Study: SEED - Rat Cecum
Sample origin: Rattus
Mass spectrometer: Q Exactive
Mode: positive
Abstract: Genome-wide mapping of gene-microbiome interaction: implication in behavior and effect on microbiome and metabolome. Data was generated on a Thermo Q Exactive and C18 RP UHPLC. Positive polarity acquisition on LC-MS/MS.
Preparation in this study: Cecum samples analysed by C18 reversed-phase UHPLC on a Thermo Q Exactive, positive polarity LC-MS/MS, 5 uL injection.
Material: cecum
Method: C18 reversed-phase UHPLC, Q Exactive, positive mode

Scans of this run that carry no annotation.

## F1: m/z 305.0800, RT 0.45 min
70.065 2
103.925 2
159.028 100
160.030 2
173.043 14
174.038 8
188.054 10
190.012 2
261.718 2
305.084 18

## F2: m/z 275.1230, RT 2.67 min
62.982 14
141.128 4
258.206 17
275.123 100

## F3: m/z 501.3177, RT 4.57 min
159.022 5
270.267 5
384.033 5
396.380 5
501.318 100

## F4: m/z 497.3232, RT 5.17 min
82.945 25
203.132 7
331.140 8
428.959 9
497.327 100

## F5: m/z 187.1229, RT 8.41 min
88.021 27
122.965 22
187.123 100

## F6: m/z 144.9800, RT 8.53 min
62.929 20
103.956 14
121.966 100
144.982 3

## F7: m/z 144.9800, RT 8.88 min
62.929 20
103.956 13
121.966 100
144.982 3

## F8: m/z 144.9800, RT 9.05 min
62.929 20
103.956 14
121.966 100
144.982 3

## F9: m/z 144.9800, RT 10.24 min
62.929 19
103.956 13
120.965 2
121.966 100

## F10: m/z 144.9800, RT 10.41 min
62.929 19
103.956 14
121.966 100
144.982 3

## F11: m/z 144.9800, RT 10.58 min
62.929 20
103.956 13
121.966 100
144.982 3

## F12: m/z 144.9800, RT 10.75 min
62.929 19
103.956 12
121.966 100
144.982 4
